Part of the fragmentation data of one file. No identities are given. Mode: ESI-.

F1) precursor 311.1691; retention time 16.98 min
73.894	1
118.900	1
149.097	2
183.013	4
311.169	100

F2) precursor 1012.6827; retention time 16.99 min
96.969	74
272.905	69
286.335	59
316.882	63
541.087	65
620.769	100
853.110	76

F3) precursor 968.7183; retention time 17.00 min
68.884	39
108.992	43
176.936	52
194.947	63
201.172	46
376.336	50
399.811	47
576.804	100
640.962	53
644.671	53
802.864	52
959.452	44

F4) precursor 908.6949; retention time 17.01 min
463.672	43
470.458	40
596.752	56
614.749	52
712.741	100
748.904	44

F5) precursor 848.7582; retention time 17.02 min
94.030	47
96.970	50
138.999	48
261.269	49
375.680	55
456.847	100
466.994	50
560.171	54
793.822	60

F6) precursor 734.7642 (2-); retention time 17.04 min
116.169	23
129.450	22
175.276	25
176.936	100
194.947	34
198.919	56
216.928	44
351.580	28
490.864	24
792.629	34
828.899	30

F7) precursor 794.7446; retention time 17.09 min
58.931	8
91.049	11
96.970	55
198.917	14
283.023	11
441.272	13
442.746	11
442.807	19
464.790	48
482.798	12
526.745	100
544.753	53
562.768	51
580.776	47
598.789	41

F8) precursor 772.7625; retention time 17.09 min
78.959	8
92.940	7
96.970	33
101.017	7
176.936	16
194.945	14
286.059	7
300.863	9
304.034	8
318.874	10
424.796	37
442.808	100
460.819	89
478.828	91
522.776	13
558.797	13
576.810	17
586.523	9

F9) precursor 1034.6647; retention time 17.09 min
71.972	58
124.992	58
704.707	100
709.758	87
722.725	70
855.319	84

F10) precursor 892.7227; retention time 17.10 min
76.064	24
85.996	25
96.970	100
98.006	25
130.016	25
216.929	28
323.769	29
375.001	27
526.743	44
544.760	32
580.776	46
598.786	51
657.499	32

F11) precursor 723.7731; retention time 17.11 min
83.961	14
96.970	100
128.996	15
176.936	38
194.947	27
216.931	15
257.069	18
267.030	15
510.128	17

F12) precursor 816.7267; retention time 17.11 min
86.011	17
96.970	22
134.067	18
320.685	25
350.113	22
378.826	18
427.849	22
548.729	38
566.738	100
584.748	31
602.761	27
628.694	26
659.666	23

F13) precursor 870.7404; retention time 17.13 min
65.903	21
96.969	49
194.946	92
208.846	23
442.807	96
460.816	100
478.831	91
576.808	47
645.167	23
844.796	26

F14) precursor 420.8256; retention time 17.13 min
61.988	22
78.959	32
80.965	100
411.203	22

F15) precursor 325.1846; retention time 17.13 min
52.928	1
95.954	1
183.012	4
325.185	100

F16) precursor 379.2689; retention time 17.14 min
59.927	75
93.004	100
178.180	97
198.055	87

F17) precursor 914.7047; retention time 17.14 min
66.976	43
96.970	48
235.858	49
284.158	47
354.919	59
521.939	51
584.747	100
602.753	85
606.404	51
628.683	75
892.951	48

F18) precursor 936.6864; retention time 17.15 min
96.970	43
117.112	40
172.844	44
173.077	54
173.151	41
331.914	49
384.417	52
421.328	48
650.684	59
686.700	100
704.703	78

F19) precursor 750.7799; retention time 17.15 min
96.970	19
155.829	10
194.946	15
214.820	9
216.928	13
242.113	11
318.876	16
336.888	11
402.814	11
420.824	57
424.816	11
438.836	60
456.849	100
608.534	11

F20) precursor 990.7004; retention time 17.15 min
96.970	24
212.787	27
292.811	25
544.758	35
597.036	24
598.784	100
696.760	32
853.291	27

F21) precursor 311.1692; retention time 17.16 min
73.946	1
149.097	5
183.013	2
311.169	100

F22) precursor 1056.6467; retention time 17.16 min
228.105	87
457.372	94
545.041	93
578.091	98
595.084	100
644.094	93
751.499	94

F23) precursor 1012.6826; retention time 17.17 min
91.058	73
117.149	88
121.985	71
221.154	69
241.108	75
308.826	79
703.470	83
718.746	100
789.256	100

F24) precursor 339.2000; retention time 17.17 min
58.939	2
96.970	13
163.114	3
302.873	4
339.200	100

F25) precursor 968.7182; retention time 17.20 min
81.990	44
194.946	61
200.779	47
576.807	100
753.589	51

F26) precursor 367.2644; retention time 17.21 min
66.997	4
149.097	10
205.160	23
302.037	4
367.265	100

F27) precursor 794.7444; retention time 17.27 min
58.958	17
96.970	41
104.896	20
202.865	19
243.801	22
278.917	22
296.105	20
396.426	21
464.789	29
500.810	26
526.746	100
544.752	83
562.767	86
580.778	47

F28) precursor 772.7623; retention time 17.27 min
78.959	9
79.038	8
96.970	15
115.989	7
176.937	10
184.088	8
194.946	11
213.030	7
249.223	8
315.208	9
420.830	13
424.797	38
442.809	100
448.348	7
460.820	84
467.925	9
478.830	61
517.319	7
522.772	18
544.895	8
558.793	10
576.803	31

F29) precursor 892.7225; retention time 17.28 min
88.078	21
96.970	37
113.968	22
176.937	45
337.125	26
544.757	59
562.764	42
580.775	97
598.788	100
753.893	32
792.104	31

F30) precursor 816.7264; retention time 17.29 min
256.968	27
540.407	26
548.725	35
566.741	100
584.751	42
602.762	52
813.516	31

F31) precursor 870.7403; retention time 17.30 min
64.004	44
194.946	67
267.116	61
308.037	51
400.013	53
424.797	68
442.803	91
460.818	100
478.831	78
576.805	97
760.669	65

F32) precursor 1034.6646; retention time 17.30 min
135.895	68
380.361	100
417.145	87
474.461	84
542.033	100
668.704	98
731.451	87

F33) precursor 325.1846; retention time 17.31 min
58.959	1
69.927	1
73.033	1
92.038	1
96.970	1
183.012	2
303.350	1
325.185	100

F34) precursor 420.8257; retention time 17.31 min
57.999	21
78.959	24
80.965	100
88.098	24
158.834	25
181.948	48
259.248	29
353.678	28

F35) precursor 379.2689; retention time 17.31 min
51.655	60
52.460	53
57.802	55
66.217	68
70.194	68
73.291	59
98.158	76
130.714	67
139.007	100
144.516	64

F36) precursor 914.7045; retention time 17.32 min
68.880	41
96.969	70
198.919	44
566.737	100
584.748	71
602.757	62
620.769	82
631.791	46

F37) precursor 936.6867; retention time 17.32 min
247.034	66
343.300	54
359.168	51
394.355	74
668.687	100
686.693	65
826.219	72

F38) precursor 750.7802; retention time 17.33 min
96.970	16
194.947	17
201.860	11
214.994	13
216.929	24
248.929	13
253.719	15
281.136	13
402.818	24
413.316	13
420.824	57
435.146	13
438.837	63
456.847	100
537.749	13

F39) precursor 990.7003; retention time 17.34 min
85.919	43
95.994	46
96.970	48
135.972	46
145.056	46
176.936	67
195.067	52
541.218	55
598.786	100
791.449	55

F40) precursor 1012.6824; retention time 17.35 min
82.068	65
93.119	67
459.324	92
477.266	81
586.862	82
700.734	87
736.230	100
760.770	86
892.824	77
921.188	94

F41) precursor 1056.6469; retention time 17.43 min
75.031	54
422.226	79
629.588	80
730.097	100

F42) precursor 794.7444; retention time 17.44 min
96.969	22
128.932	14
464.790	34
482.802	20
500.811	23
526.744	100
544.755	82
562.768	37
580.778	80

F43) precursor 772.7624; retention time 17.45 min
74.927	9
74.931	8
78.959	9
96.970	41
176.935	10
194.946	12
198.043	10
207.822	8
334.005	9
402.812	10
424.796	43
442.808	100
460.818	92
478.828	87
522.771	14
524.834	8
540.793	16
558.792	11
690.721	11

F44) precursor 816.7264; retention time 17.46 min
96.970	27
548.729	30
566.740	100
584.749	46
602.761	32
687.812	23
725.238	22

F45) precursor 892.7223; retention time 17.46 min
157.842	20
160.914	18
271.749	22
337.355	20
360.074	23
464.788	36
513.336	20
526.747	37
544.754	44
562.763	33
580.221	23
580.775	41
598.788	100
610.117	20

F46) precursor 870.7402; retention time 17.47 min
67.942	48
96.969	67
102.891	47
176.936	66
442.811	100
460.819	91
478.829	98

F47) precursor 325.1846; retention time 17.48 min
68.024	1
154.042	1
183.012	3
184.887	1
257.881	1
325.184	100

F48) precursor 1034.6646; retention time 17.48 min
128.027	53
237.299	68
246.311	55
255.095	53
498.072	56
640.051	57
668.689	100
712.276	64
769.990	51

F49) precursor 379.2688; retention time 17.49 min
70.078	82
72.990	85
139.007	99
172.033	100
336.006	100

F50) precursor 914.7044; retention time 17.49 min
74.875	40
96.969	44
130.109	38
193.771	53
297.128	48
341.407	60
472.381	57
566.736	81
584.747	77
602.756	100
620.767	74
682.726	87

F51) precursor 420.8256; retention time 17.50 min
61.988	28
78.959	31
80.965	100
137.965	21
177.007	25
300.866	29

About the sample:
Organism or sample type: Homo sapiens
Mass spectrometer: Thermo Q Exactive Orbitrap
This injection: extract: butanol-methanol (1:1); method: negative polarity, reversed-phase C18; strain: LNCaP AI; material: LNCaP AI cells; chromatography: Reversed phase; Acquity CSH C18 (100 x 2.1mm, 1.7um)
Data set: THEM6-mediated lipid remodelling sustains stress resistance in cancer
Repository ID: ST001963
